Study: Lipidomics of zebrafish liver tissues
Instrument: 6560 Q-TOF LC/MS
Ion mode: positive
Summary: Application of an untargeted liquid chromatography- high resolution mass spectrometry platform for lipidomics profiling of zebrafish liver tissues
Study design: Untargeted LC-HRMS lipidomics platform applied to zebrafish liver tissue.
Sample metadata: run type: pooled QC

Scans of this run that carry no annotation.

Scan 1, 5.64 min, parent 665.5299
299.075:1.000, 630.477:0.966, 185.081:0.594, 324.153:0.501, 313.274:0.422, 337.274:0.421, 631.490:0.354, 420.228:0.267
239.240:0.181

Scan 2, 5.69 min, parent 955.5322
874.531:1.000, 955.526:0.557

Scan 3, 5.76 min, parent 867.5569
184.073:1.000, 185.077:0.433, 808.441:0.316, 809.467:0.067, 69.070:0.065, 224.085:0.062, 86.095:0.054, 355.066:0.053
71.071:0.050, 196.069:0.043

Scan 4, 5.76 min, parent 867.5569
184.073:1.000, 542.326:0.170, 185.081:0.137, 358.071:0.099, 100.111:0.088, 809.420:0.078, 808.458:0.076, 125.001:0.069
849.586:0.058, 809.472:0.054, 593.128:0.042

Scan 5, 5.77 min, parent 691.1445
691.138:1.000, 375.100:0.160, 359.065:0.158, 283.049:0.133, 185.074:0.116, 226.067:0.115, 356.075:0.109, 433.090:0.108
189.165:0.100, 367.221:0.095, 209.038:0.094, 223.059:0.094, 357.071:0.091, 358.068:0.081, 360.071:0.080, 355.064:0.076
575.507:0.059, 655.531:0.058, 432.086:0.058, 373.096:0.050, 341.294:0.049, 267.998:0.047

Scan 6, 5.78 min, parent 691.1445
375.096:1.000, 358.063:0.556, 372.097:0.509, 73.045:0.445, 359.061:0.406, 374.092:0.355, 283.044:0.300, 284.050:0.288
300.076:0.248, 314.279:0.247, 356.067:0.200, 299.048:0.169

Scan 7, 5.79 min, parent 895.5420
184.073:1.000, 895.530:0.573, 185.077:0.446, 199.098:0.351, 635.508:0.115, 283.015:0.092, 520.851:0.083, 314.338:0.064

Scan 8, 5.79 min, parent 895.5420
184.074:1.000, 185.076:0.279, 86.098:0.168, 877.439:0.113, 877.644:0.067, 490.055:0.042

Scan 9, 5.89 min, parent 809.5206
624.507:1.000, 625.521:0.559, 184.075:0.295, 341.304:0.241, 652.533:0.203, 109.045:0.171, 788.513:0.129, 650.434:0.126
400.291:0.106, 669.491:0.102, 654.570:0.098, 794.243:0.075

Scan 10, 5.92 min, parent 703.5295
184.073:1.000, 133.083:0.141, 134.087:0.044

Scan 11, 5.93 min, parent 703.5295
184.072:1.000, 504.308:0.146, 703.537:0.138

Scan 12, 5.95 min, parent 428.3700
165.088:1.000, 175.114:0.968, 163.111:0.648, 347.179:0.470, 191.107:0.283, 97.101:0.280, 177.127:0.159, 410.438:0.111
